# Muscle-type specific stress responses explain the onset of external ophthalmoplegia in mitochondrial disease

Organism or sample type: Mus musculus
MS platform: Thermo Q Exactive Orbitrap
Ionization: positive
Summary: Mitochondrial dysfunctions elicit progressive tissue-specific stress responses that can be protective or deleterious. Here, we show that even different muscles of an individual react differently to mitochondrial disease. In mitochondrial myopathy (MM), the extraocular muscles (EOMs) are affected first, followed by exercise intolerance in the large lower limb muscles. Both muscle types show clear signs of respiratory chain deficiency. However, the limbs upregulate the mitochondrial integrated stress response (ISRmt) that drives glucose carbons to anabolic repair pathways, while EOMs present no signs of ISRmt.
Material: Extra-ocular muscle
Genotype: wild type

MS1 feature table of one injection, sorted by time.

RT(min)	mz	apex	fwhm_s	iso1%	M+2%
9.35	173.081	9.6e4	21	-	-
9.35	229.170	8.8e4	6	-	-
9.37	183.043	7.5e5	13	-	-
9.37	190.144	5.8e5	13	-	-
9.37	135.030	2.7e5	13	-	-
9.37	219.134	1.5e5	10	-	-
9.37	298.097	1.0e5	7	-	-
9.37	219.123	9.1e4	8	-	-
9.37	196.170	8.9e4	8	-	-
9.39	206.154	2.0e5	15	-	-
9.39	212.105	1.9e5	8	-	-
9.39	419.315	1.7e5	6	-	-
9.39	222.170	1.3e5	16	-	-
9.39	285.096	1.2e5	7	-	-
9.39	331.002	1.0e5	14	-	-
9.39	364.117	1.0e5	6	-	-
9.41	245.186	2.4e5	9	-	-
9.41	204.098	2.1e5	7	-	-
9.41	393.168	2.0e5	7	-	-
9.41	150.077	1.5e5	9	-	-
9.41	223.108	1.5e5	8	-	-
9.41	418.156	1.3e5	10	-	-
9.41	185.117	1.1e5	14	-	-
9.41	279.101	1.1e5	7	-	-
9.41	72.044	9.0e4	68	-	-
9.42	282.119	1.7e6	13	-	-
9.42	102.091	1.6e6	19	-	-
9.42	186.185	5.9e5	15	-	-
9.42	255.101	5.8e5	10	-	-
9.42	123.044	5.7e5	10	-	-
9.42	229.143	3.2e5	13	-	-
9.42	230.152	3.1e5	15	-	-
9.42	270.119	3.0e5	13	-	-
9.42	255.134	2.7e5	5	-	-
9.42	214.099	2.4e5	8	-	-
9.42	163.071	2.0e5	7	-	-
9.42	363.154	1.5e5	6	-	-
9.42	315.158	1.1e5	8	-	-
9.44	147.044	8.0e5	12	-	-
9.44	369.213	1.9e5	8	-	-
9.44	204.009	1.8e5	6	-	-
9.46	240.108	1.2e6	10	-	-
9.46	149.027	5.9e5	7	-	-
9.46	275.135	4.6e5	8	-	-
9.46	119.049	3.9e5	10	-	-
9.46	56.050	3.8e5	10	-	-
9.46	228.196	3.2e5	5	-	-
9.46	234.108	2.4e5	7	-	-
9.48	113.107	2.0e5	24	-	-
9.50	114.066	1.7e6	34	-	-
9.50	229.118	3.1e5	14	-	-
9.50	84.064	2.8e5	7	-	-
9.52	199.037	2.2e6	10	-	-
9.54	144.065	5.0e5	14	-	-
9.54	58.064	3.2e5	8	-	-
9.56	163.133	5.3e5	184	-	-
9.56	57.034	3.2e5	9	-	-
9.58	160.186	1.5e6	12	-	-
9.58	162.331	1.2e6	10	-	-
9.58	55.054	1.1e6	5	-	-
9.58	160.121	9.7e5	12	-	-
9.58	103.039	6.2e5	13	-	-
9.60	160.078	1.4e6	8	-	-
9.60	160.112	1.2e6	12	-	-
9.60	713.068	8.4e5	14	-	-
9.60	160.348	5.3e5	12	-	-
9.62	380.167	1.8e6	13	-	-
9.62	161.893	1.2e6	14	-	-
9.62	179.041	8.1e5	17	-	-
9.62	85.028	8.1e5	14	-	-
9.62	715.066	8.0e5	8	-	-
9.62	81.045	6.2e5	33	-	-
9.62	59.049	5.6e5	10	-	-
9.64	177.043	1.0e6	14	-	-
9.64	193.082	5.8e5	13	-	-
9.64	101.060	5.6e5	14	-	-
9.64	159.918	5.5e5	13	-	-
9.66	711.069	8.8e5	14	-	-
9.66	162.154	4.5e5	19	-	-
9.68	162.125	2.0e6	16	-	-
9.68	162.169	1.5e6	10	-	-
9.68	160.145	1.3e6	9	-	-
9.68	160.189	1.0e6	10	-	-
9.68	238.092	4.1e5	7	-	-
9.68	264.108	3.7e5	16	-	-
9.70	160.143	2.0e6	12	-	-
9.70	162.125	1.6e6	5	-	-
9.70	160.147	1.2e6	13	-	-
9.70	171.149	5.2e5	80	-	-
9.70	162.069	3.3e5	8	-	-
9.72	61.040	9.5e5	51	-	-
9.72	144.102	4.8e5	12	-	-
9.72	259.092	4.3e5	8	-	-
9.72	140.143	4.2e5	15	-	-
9.72	180.086	2.9e5	7	-	-
9.73	220.082	9.1e5	9	-	-
9.73	136.022	6.7e5	55	-	-
9.73	150.113	5.6e5	30	-	-
9.73	329.005	5.1e5	49	-	-
9.73	327.008	4.7e5	48	-	-
